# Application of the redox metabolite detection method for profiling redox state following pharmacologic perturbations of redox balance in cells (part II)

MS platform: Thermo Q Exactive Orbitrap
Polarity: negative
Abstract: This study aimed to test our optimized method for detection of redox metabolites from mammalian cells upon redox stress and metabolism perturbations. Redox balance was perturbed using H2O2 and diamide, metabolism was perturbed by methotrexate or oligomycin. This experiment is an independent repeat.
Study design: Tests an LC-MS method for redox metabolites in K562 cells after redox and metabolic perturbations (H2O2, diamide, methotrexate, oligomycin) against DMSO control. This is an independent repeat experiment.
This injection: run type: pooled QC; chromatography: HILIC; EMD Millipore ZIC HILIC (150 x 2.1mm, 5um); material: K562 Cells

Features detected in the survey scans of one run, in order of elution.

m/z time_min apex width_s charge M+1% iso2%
362.855 15.89 2.6e4 6 - - -
99.045 15.89 2.3e4 18 - - -
211.134 15.93 2.4e4 42 - - -
356.868 15.93 2.4e4 9 - - -
142.963 15.96 2.8e4 149 - - -
185.118 15.96 2.8e4 171 - - -
137.025 15.96 2.5e4 70 - - -
268.071 15.96 2.2e4 38 - - -
406.903 16.00 2.7e4 66 - - -
156.949 16.00 2.2e4 9 - - -
238.109 16.03 2.2e4 6 - - -
167.058 16.07 3.2e4 64 - - -
132.868 16.14 2.3e4 26 - - -
214.934 16.18 2.7e4 94 - - -
190.919 16.18 2.3e4 61 - - -
123.056 16.29 2.2e4 20 - - -
216.929 16.33 2.3e4 35 - - -
96.977 16.40 3.6e4 103 - - -
111.045 16.40 2.2e4 99 - - -
247.912 16.44 2.2e4 13 - - -
89.024 16.47 2.2e5 15 - - -
254.926 16.51 2.5e4 28 - - -
89.025 16.58 2.3e5 18 - - -
224.083 16.58 2.7e4 47 - - -
158.976 16.62 2.9e4 99 - - -
173.082 16.62 2.2e4 53 - - -
86.025 16.66 2.1e4 31 - - -
279.233 16.69 9.8e4 5 - - -
227.072 16.69 2.1e4 12 - - -
362.855 16.73 2.3e4 7 - - -
152.984 16.80 3.2e4 125 - - -
274.926 16.80 2.8e4 7 - - -
238.109 16.80 2.7e4 8 - - -
296.883 16.80 2.6e4 12 - - -
112.040 16.80 2.2e4 44 - - -
199.098 16.80 2.2e4 72 - - -
250.153 16.84 2.3e4 9 - - -
328.926 16.87 7.6e4 206 - - -
212.951 16.91 2.5e4 33 - - -
143.035 16.91 2.3e4 88 - - -
238.889 16.91 2.1e4 10 - - -
187.061 16.95 2.7e4 24 - - -
140.035 16.95 2.4e4 153 - - -
140.966 16.98 1.5e5 118 - - -
198.990 17.02 3.2e4 191 - - -
150.002 17.02 2.2e4 103 - - -
354.879 17.06 2.5e4 20 - - -
154.960 17.13 6.9e4 215 - - -
159.066 17.13 2.7e4 112 - - -
356.868 17.13 2.2e4 8 - - -
376.861 17.20 3.3e4 23 - - -
156.949 17.20 2.9e4 131 - - -
75.009 17.24 1.1e5 26 - - -
88.040 17.28 2.6e4 79 - - -
155.072 17.35 2.2e4 83 - - -
258.948 17.35 2.2e4 14 - - -
169.087 17.42 2.9e4 50 - - -
199.098 17.46 2.3e4 83 - - -
250.948 17.49 1.3e5 210 - - -
194.952 17.49 7.9e4 223 - - -
168.961 17.49 5.0e4 55 - - -
276.901 17.49 3.7e4 42 - - -
234.158 17.49 2.4e4 11 - - -
126.031 17.49 2.2e4 74 - - -
254.919 17.53 9.4e4 249 - - -
78.959 17.53 5.5e4 112 - - -
89.024 17.57 2.3e5 39 - - -
248.973 17.57 3.3e4 15 - - -
123.902 17.57 2.4e4 44 - - -
103.040 17.57 2.3e4 22 - - -
137.025 17.60 2.7e4 96 - - -
157.051 17.64 2.6e4 142 - - -
133.014 17.68 2.7e4 9 - - -
236.106 17.71 2.4e4 12 - - -
314.887 17.75 4.4e4 17 - - -
96.977 17.75 3.2e4 50 - - -
183.103 17.79 2.9e4 79 - - -
86.025 17.79 2.3e4 68 - - -
255.901 17.79 2.1e4 4 - - -
356.868 17.82 2.6e4 13 - - -
194.082 17.86 2.5e4 94 - - -
74.994 17.90 1.6e5 83 - - -
294.912 17.90 3.5e4 38 - - -
141.966 17.90 2.1e4 77 - - -
247.931 17.92 2.7e4 28 - - -
172.971 17.93 1.2e5 199 - - -
227.916 17.93 2.7e4 11 - - -
234.933 17.93 2.2e4 7 - - -
74.025 18.01 2.8e4 72 - - -
412.850 18.01 2.5e4 9 - - -
280.207 18.01 2.3e4 46 - - -
131.071 18.01 2.3e4 44 - - -
154.972 18.01 2.2e4 61 - - -
394.966 18.04 7.2e4 31 - - -
99.045 18.08 2.4e4 114 - - -
248.973 18.12 2.6e4 10 - - -
192.976 18.19 3.2e4 116 - - -
142.963 18.19 2.2e4 46 - - -
224.948 18.22 2.2e4 37 - - -
247.912 18.26 4.3e4 4 - - -
